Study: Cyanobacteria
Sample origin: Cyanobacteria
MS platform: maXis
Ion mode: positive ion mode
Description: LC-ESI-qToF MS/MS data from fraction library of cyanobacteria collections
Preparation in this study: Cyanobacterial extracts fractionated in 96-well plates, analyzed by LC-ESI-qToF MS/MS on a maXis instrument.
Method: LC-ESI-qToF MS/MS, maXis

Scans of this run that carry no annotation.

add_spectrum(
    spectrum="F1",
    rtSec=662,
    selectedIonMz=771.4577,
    peaks=[(105.071, 23), (133.101, 23), (147.121, 27), (158.962, 66), (190.173, 31), (195.109, 29), (226.952, 100), (237.079, 24), (277.215, 23), (334.301, 25), (362.925, 31), (362.969, 24), (373.292, 27), (375.229, 31), (389.212, 29), (422.891, 23), (430.914, 24), (431.909, 31), (498.905, 42), (566.885, 35), (634.871, 34), (701.410, 23), (702.849, 31), (767.493, 31), (768.571, 28), (769.535, 46), (769.628, 26), (769.725, 24)]
)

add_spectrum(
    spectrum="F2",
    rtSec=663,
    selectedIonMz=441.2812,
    peaks=[(112.911, 4), (127.147, 4), (137.129, 4), (171.001, 4), (171.105, 4), (173.077, 4), (175.035, 12), (175.056, 5), (176.040, 4), (184.107, 5), (210.227, 5), (238.907, 4), (271.239, 4), (283.232, 4), (286.318, 4), (307.232, 4), (315.159, 5), (394.981, 3), (403.311, 5), (437.515, 4), (438.234, 19), (438.503, 100), (439.255, 4), (439.277, 6), (439.289, 11), (439.347, 5), (439.461, 6), (439.507, 76)]
)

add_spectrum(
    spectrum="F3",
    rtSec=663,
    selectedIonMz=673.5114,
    peaks=[(226.954, 4), (233.112, 4), (233.158, 5), (247.126, 3), (247.167, 7), (263.165, 4), (274.187, 3), (275.162, 100), (276.163, 14), (277.167, 3), (308.279, 3), (345.238, 5), (346.247, 11), (347.254, 7), (401.935, 3), (469.921, 5), (555.439, 3), (583.391, 3), (627.529, 35), (628.540, 14), (629.545, 5), (653.463, 4), (669.469, 7), (669.962, 12), (670.468, 12), (670.966, 4), (671.392, 5), (671.486, 10)]
)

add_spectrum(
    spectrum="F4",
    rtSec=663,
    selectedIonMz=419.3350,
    peaks=[(113.031, 5), (119.053, 3), (122.093, 4), (125.059, 11), (141.055, 10), (141.164, 4), (149.025, 9), (153.008, 5), (153.054, 100), (154.056, 11), (155.063, 8), (167.035, 4), (167.071, 3), (169.088, 4), (181.084, 3), (191.173, 3), (201.086, 4), (216.919, 5), (221.063, 5), (224.941, 3), (283.205, 4), (293.205, 3), (309.118, 4), (317.080, 4), (337.123, 4), (359.227, 3), (417.154, 4), (417.254, 3)]
)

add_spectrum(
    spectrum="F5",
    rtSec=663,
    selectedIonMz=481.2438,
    peaks=[(95.081, 7), (98.984, 8), (137.096, 6), (137.131, 5), (149.019, 6), (167.151, 6), (175.036, 6), (191.099, 5), (211.104, 5), (226.953, 5), (229.149, 5), (256.263, 11), (291.161, 5), (309.994, 5), (368.226, 5), (380.202, 5), (403.362, 9), (419.349, 6), (439.302, 6), (441.298, 24), (441.333, 100), (442.334, 24), (443.342, 7), (445.362, 8), (463.374, 15), (465.387, 7), (479.248, 8), (479.369, 8)]
)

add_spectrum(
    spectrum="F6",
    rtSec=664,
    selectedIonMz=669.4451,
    peaks=[(133.865, 5), (189.129, 5), (249.155, 6), (263.243, 6), (275.161, 100), (276.169, 7), (277.217, 7), (281.186, 5), (303.190, 6), (303.219, 6), (307.269, 11), (337.278, 7), (344.264, 6), (345.239, 13), (346.246, 24), (363.254, 7), (389.270, 5), (411.251, 12), (412.256, 11), (498.903, 7), (547.447, 6), (605.424, 7), (625.522, 6), (627.532, 39), (628.529, 7), (666.476, 6), (667.403, 15), (667.491, 34)]
)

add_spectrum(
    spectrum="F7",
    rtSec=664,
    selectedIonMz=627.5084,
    peaks=[(138.971, 7), (150.129, 7), (164.105, 8), (167.110, 7), (187.163, 8), (213.111, 7), (216.917, 7), (233.146, 8), (240.064, 8), (294.943, 7), (309.213, 7), (317.215, 7), (337.153, 7), (343.191, 8), (375.190, 9), (413.345, 7), (446.352, 7), (513.402, 8), (521.578, 7), (557.280, 7), (561.408, 8), (623.456, 9), (624.382, 10), (624.456, 12), (625.286, 8), (625.322, 7), (625.390, 15), (625.479, 100)]
)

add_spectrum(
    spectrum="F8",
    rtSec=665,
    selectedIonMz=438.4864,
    peaks=[(122.093, 27), (149.027, 36), (170.110, 30), (172.114, 25), (175.036, 100), (176.040, 30), (185.886, 29), (196.111, 33), (201.072, 27), (224.101, 30), (226.949, 26), (237.095, 32), (251.050, 32), (274.195, 28), (300.961, 33), (313.272, 25), (314.347, 26), (315.174, 35), (322.140, 26), (327.214, 25), (371.167, 30), (394.400, 37), (394.890, 30), (395.227, 36), (419.220, 32), (433.840, 26), (436.189, 29), (436.222, 31)]
)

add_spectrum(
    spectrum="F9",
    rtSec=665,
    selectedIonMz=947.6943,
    peaks=[(130.156, 4), (205.125, 5), (226.948, 4), (285.148, 4), (397.235, 4), (419.353, 5), (439.696, 4), (456.309, 4), (457.313, 5), (470.362, 5), (485.359, 100), (486.364, 26), (486.443, 4), (487.372, 5), (494.562, 6), (497.403, 3), (517.310, 5), (522.607, 6), (523.601, 4), (529.385, 7), (533.375, 4), (538.193, 3), (591.176, 5), (625.253, 4), (641.435, 4), (720.529, 5), (757.187, 5), (944.600, 5)]
)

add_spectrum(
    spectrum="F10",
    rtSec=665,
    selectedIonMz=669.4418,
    peaks=[(138.142, 6), (149.133, 5), (233.112, 10), (233.148, 8), (234.154, 6), (235.128, 8), (244.099, 8), (247.168, 18), (275.162, 100), (276.169, 16), (277.216, 14), (301.141, 6), (323.254, 6), (324.265, 10), (345.241, 16), (346.247, 11), (347.257, 14), (411.251, 30), (412.254, 11), (413.262, 6), (432.298, 6), (470.990, 6), (583.427, 11), (625.510, 7), (627.530, 32), (628.527, 9), (667.414, 13), (667.486, 23)]
)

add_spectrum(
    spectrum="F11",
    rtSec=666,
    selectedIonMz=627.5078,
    peaks=[(110.851, 5), (111.065, 5), (123.145, 5), (149.133, 5), (161.172, 5), (181.125, 5), (227.005, 6), (232.206, 6), (276.226, 8), (284.266, 5), (304.202, 5), (317.277, 6), (331.259, 5), (347.356, 6), (348.188, 5), (351.188, 5), (353.183, 5), (367.319, 5), (371.338, 5), (389.392, 5), (441.392, 5), (493.256, 5), (609.618, 5), (624.533, 6), (624.606, 9), (625.483, 5), (625.533, 10), (625.631, 100)]
)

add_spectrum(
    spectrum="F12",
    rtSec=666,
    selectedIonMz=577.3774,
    peaks=[(122.127, 9), (136.147, 9), (141.961, 8), (149.169, 8), (159.119, 9), (251.106, 9), (261.194, 11), (307.188, 7), (308.195, 9), (351.356, 9), (363.261, 15), (364.254, 8), (475.068, 8), (475.418, 13), (476.412, 11), (492.668, 9), (506.504, 12), (520.473, 21), (521.492, 9), (530.390, 8), (539.533, 9), (541.553, 100), (542.385, 8), (542.552, 35), (542.614, 7), (574.464, 8), (574.559, 20), (575.537, 22)]
)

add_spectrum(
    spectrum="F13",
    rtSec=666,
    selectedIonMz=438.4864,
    peaks=[(127.141, 66), (136.147, 95), (149.060, 71), (150.060, 88), (175.079, 66), (207.049, 68), (226.132, 57), (240.211, 71), (301.241, 54), (315.232, 100), (353.377, 57), (361.221, 54), (371.245, 78), (371.310, 65), (371.376, 57), (372.283, 92), (373.286, 60), (389.258, 57), (391.398, 80), (399.285, 55), (435.433, 55)]
)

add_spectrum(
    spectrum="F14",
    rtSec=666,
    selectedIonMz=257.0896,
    peaks=[(171.134, 96), (185.082, 81), (187.102, 75), (216.189, 100), (255.180, 62)]
)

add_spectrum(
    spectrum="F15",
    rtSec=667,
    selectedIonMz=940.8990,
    peaks=[(153.090, 12), (216.986, 7), (227.006, 12), (309.232, 7), (353.254, 6), (419.456, 27), (420.458, 7), (469.475, 7), (475.489, 6), (494.683, 14), (494.738, 7), (495.681, 10), (496.679, 6), (507.356, 15), (521.522, 7), (522.722, 100), (523.723, 43), (549.385, 8), (550.373, 7), (609.417, 12), (610.412, 10), (629.383, 11), (695.473, 24), (696.478, 17), (771.676, 6), (937.788, 14), (938.797, 9), (938.900, 6)]
)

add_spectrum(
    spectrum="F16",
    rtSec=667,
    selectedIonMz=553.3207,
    peaks=[(130.050, 3), (163.190, 3), (171.156, 3), (175.153, 3), (184.195, 3), (192.154, 3), (210.230, 3), (213.261, 3), (301.301, 4), (309.259, 3), (319.313, 4), (366.848, 3), (368.455, 3), (385.889, 3), (425.421, 3), (441.434, 5), (442.428, 5), (486.024, 3), (497.515, 100), (498.518, 54), (499.523, 9), (537.659, 3), (538.552, 4), (539.577, 3), (550.713, 3), (550.885, 10), (551.617, 33), (551.768, 3)]
)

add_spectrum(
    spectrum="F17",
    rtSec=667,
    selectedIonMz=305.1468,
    peaks=[(163.185, 65), (176.229, 70), (218.147, 59), (250.199, 59), (259.224, 100), (265.191, 67), (302.339, 89), (303.246, 67), (303.287, 50), (303.335, 38)]
)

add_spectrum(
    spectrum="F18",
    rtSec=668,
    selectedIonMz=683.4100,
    peaks=[(58.087, 48), (61.965, 32), (139.138, 33), (139.176, 35), (149.859, 32), (150.199, 75), (173.201, 33), (183.203, 33), (219.236, 33), (221.186, 35), (259.183, 37), (289.315, 33), (343.380, 42), (346.256, 34), (348.322, 35), (355.241, 47), (373.350, 36), (398.417, 33), (401.179, 35), (401.421, 53), (429.293, 41), (522.840, 62), (531.655, 38), (538.680, 37), (566.430, 39), (613.643, 58), (680.775, 100), (681.793, 53)]
)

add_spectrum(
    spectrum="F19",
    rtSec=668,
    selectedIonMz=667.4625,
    peaks=[(104.105, 28), (129.136, 29), (147.186, 40), (159.194, 25), (163.188, 35), (173.217, 25), (184.227, 24), (214.257, 31), (227.061, 60), (243.043, 24), (325.284, 25), (351.401, 26), (363.102, 27), (411.448, 100), (412.455, 46), (415.482, 30), (431.144, 24), (541.639, 32), (542.652, 28), (553.692, 35), (583.708, 80), (601.714, 30), (607.750, 24), (623.707, 29), (625.737, 29), (664.063, 39), (664.781, 58), (665.789, 93)]
)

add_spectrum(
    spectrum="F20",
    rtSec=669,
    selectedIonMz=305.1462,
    peaks=[(116.137, 28), (149.054, 27), (165.084, 30), (214.211, 22), (274.200, 33), (289.283, 21), (290.221, 22), (303.204, 100), (303.258, 21), (303.320, 22)]
)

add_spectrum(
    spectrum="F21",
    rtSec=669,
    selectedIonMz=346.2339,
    peaks=[(133.100, 93), (175.997, 90), (247.229, 73), (281.178, 62), (300.272, 77), (303.197, 75), (304.245, 65), (318.237, 62), (327.285, 65), (329.249, 100), (344.315, 50), (346.237, 93)]
)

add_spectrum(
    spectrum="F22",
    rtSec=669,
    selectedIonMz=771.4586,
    peaks=[(122.125, 27), (185.124, 16), (199.199, 15), (205.133, 14), (219.178, 14), (227.004, 100), (229.007, 15), (257.141, 14), (290.207, 14), (295.007, 14), (315.297, 16), (363.013, 34), (363.056, 16), (375.320, 14), (407.316, 15), (431.013, 30), (495.957, 14), (499.017, 20), (528.477, 16), (635.027, 18), (691.509, 15), (703.042, 23), (703.810, 18), (738.681, 15), (768.671, 22), (768.720, 14), (769.600, 28), (769.659, 23)]
)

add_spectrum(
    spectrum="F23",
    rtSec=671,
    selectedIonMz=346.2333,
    peaks=[(133.115, 67), (193.164, 82), (231.139, 72), (245.203, 62), (305.323, 65), (327.238, 88), (327.280, 82), (333.951, 100), (343.305, 58), (344.311, 45)]
)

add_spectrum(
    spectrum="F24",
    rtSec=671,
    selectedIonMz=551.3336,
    peaks=[(99.065, 49), (131.151, 65), (169.142, 55), (171.094, 54), (173.170, 63), (199.149, 51), (200.150, 53), (224.213, 54), (247.277, 61), (269.247, 58), (271.223, 66), (272.204, 54), (291.332, 52), (309.360, 57), (434.424, 49), (465.012, 54), (467.454, 86), (475.505, 51), (479.398, 51), (481.375, 100), (482.388, 60), (483.371, 51), (487.511, 57), (497.405, 55), (503.353, 52), (513.502, 49), (515.591, 52), (549.421, 53)]
)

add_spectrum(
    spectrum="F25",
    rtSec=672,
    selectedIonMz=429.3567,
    peaks=[(93.090, 11), (109.090, 11), (137.094, 11), (137.129, 12), (145.140, 10), (159.001, 25), (163.116, 10), (163.150, 33), (165.131, 100), (166.134, 23), (177.132, 26), (191.153, 32), (201.184, 11), (204.165, 16), (205.170, 42), (206.176, 11), (219.189, 15), (227.008, 48), (233.207, 16), (275.266, 23), (317.324, 16), (361.414, 13), (371.411, 14), (373.399, 11), (385.319, 15), (401.437, 14), (412.469, 12), (427.388, 13)]
)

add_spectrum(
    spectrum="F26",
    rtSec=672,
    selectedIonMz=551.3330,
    peaks=[(122.128, 94), (148.165, 50), (171.110, 54), (195.159, 52), (201.101, 50), (228.274, 44), (238.189, 41), (244.008, 43), (266.021, 42), (271.233, 46), (281.177, 41), (292.806, 41), (295.263, 41), (413.359, 41), (416.489, 47), (432.452, 58), (434.354, 60), (467.298, 55), (481.375, 58), (483.380, 50), (484.462, 54), (513.506, 67), (515.584, 50), (518.467, 86), (544.022, 44), (547.710, 41), (548.729, 74), (549.515, 100)]
)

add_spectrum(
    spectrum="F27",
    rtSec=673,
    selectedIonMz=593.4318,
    peaks=[(185.170, 25), (203.138, 30), (205.080, 25), (246.087, 28), (306.284, 30), (321.234, 25), (343.221, 26), (387.867, 25), (399.201, 25), (433.222, 28), (458.348, 25), (462.293, 35), (503.257, 31), (509.289, 28), (525.283, 53), (526.289, 56), (539.446, 26), (547.266, 42), (549.285, 37), (550.291, 38), (551.425, 32), (562.389, 26), (568.291, 67), (579.254, 26), (590.062, 25), (590.880, 25), (591.393, 47), (591.493, 100)]
)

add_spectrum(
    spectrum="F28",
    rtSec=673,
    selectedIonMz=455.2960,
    peaks=[(159.079, 14), (165.099, 18), (181.119, 16), (184.894, 14), (185.040, 14), (187.038, 19), (191.025, 17), (219.091, 21), (257.106, 14), (268.299, 19), (290.086, 16), (315.154, 15), (317.117, 15), (323.124, 17), (332.071, 13), (384.191, 18), (389.173, 14), (409.345, 14), (411.361, 16), (412.318, 19), (413.272, 31), (414.254, 17), (452.516, 100), (453.218, 19), (453.291, 28), (453.322, 36), (453.519, 99), (453.656, 15)]
)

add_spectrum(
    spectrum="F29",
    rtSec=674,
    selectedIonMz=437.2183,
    peaks=[(109.099, 28), (142.060, 27), (165.127, 27), (232.979, 24), (239.146, 24), (252.882, 60), (261.223, 23), (301.141, 26), (301.210, 23), (302.174, 25), (307.306, 24), (320.867, 25), (343.162, 26), (367.187, 22), (371.159, 44), (372.163, 26), (374.258, 24), (395.172, 23), (403.267, 31), (419.331, 28), (422.384, 26), (433.885, 24), (434.292, 100), (434.362, 25), (435.176, 24), (435.223, 46), (435.305, 44), (435.345, 25)]
)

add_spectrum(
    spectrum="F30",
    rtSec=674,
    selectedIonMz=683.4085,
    peaks=[(137.094, 61), (165.132, 54), (216.931, 53), (221.099, 51), (222.115, 54), (227.120, 84), (227.147, 53), (239.115, 58), (241.200, 52), (252.127, 63), (270.239, 54), (305.084, 52), (348.149, 54), (355.066, 51), (383.229, 54), (399.215, 53), (401.232, 100), (431.286, 52), (525.417, 51), (611.018, 58), (679.458, 70), (679.529, 58), (680.522, 61), (681.336, 85), (681.393, 71), (681.431, 61), (681.496, 63), (681.549, 70)]
)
